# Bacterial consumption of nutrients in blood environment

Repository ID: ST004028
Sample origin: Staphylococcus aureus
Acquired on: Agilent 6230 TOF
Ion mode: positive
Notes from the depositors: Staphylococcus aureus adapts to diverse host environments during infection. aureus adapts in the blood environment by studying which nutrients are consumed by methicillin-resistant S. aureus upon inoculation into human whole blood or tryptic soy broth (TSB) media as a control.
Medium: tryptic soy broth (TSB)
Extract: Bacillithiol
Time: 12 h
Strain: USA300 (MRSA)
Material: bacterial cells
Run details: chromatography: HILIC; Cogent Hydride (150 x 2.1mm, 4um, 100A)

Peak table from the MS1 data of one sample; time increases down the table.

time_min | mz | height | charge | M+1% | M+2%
8.23 | 457.355 | 6.7e3 | - | - | -
8.25 | 559.523 | 2.8e4 | - | - | -
8.25 | 406.336 | 2.0e4 | 1 | 27 | -
8.25 | 490.222 | 1.3e4 | - | - | -
8.25 | 429.170 | 1.1e4 | - | - | -
8.25 | 341.269 | 8.8e3 | - | - | -
8.25 | 247.097 | 8.0e3 | - | - | -
8.27 | 283.077 | 4.3e4 | 1 | 12 | -
8.27 | 217.111 | 2.1e4 | - | - | -
8.27 | 430.168 | 1.2e4 | - | - | -
8.27 | 341.037 | 8.6e3 | - | - | -
8.27 | 447.178 | 8.0e3 | - | - | -
8.27 | 409.024 | 7.3e3 | - | - | -
8.27 | 497.227 | 6.9e3 | - | - | -
8.27 | 369.295 | 6.7e3 | - | - | -
8.27 | 215.131 | 5.6e3 | - | - | -
8.27 | 134.059 | 5.6e3 | - | - | -
8.28 | 111.043 | 1.7e4 | - | - | -
8.28 | 196.101 | 8.7e3 | - | - | -
8.28 | 265.185 | 6.9e3 | - | - | -
8.28 | 143.076 | 6.3e3 | - | - | -
8.28 | 107.048 | 6.0e3 | - | - | -
8.28 | 83.046 | 5.9e3 | - | - | -
8.28 | 397.220 | 5.7e3 | - | - | -
8.30 | 355.288 | 2.3e4 | 1 | 26 | -
8.30 | 385.299 | 1.2e4 | - | - | -
8.30 | 116.111 | 7.4e3 | - | - | -
8.30 | 431.176 | 6.6e3 | - | - | -
8.30 | 182.018 | 6.1e3 | - | - | -
8.30 | 408.317 | 6.1e3 | - | - | -
8.32 | 124.075 | 4.5e4 | - | - | -
8.32 | 110.058 | 2.3e4 | - | - | -
8.32 | 412.152 | 1.5e4 | - | - | -
8.32 | 165.095 | 1.5e4 | - | - | -
8.32 | 473.350 | 7.9e3 | - | - | -
8.32 | 138.991 | 7.6e3 | - | - | -
8.32 | 262.098 | 7.0e3 | - | - | -
8.32 | 685.436 | 5.8e3 | - | - | -
8.32 | 170.156 | 5.7e3 | - | - | -
8.32 | 372.130 | 5.6e3 | - | - | -
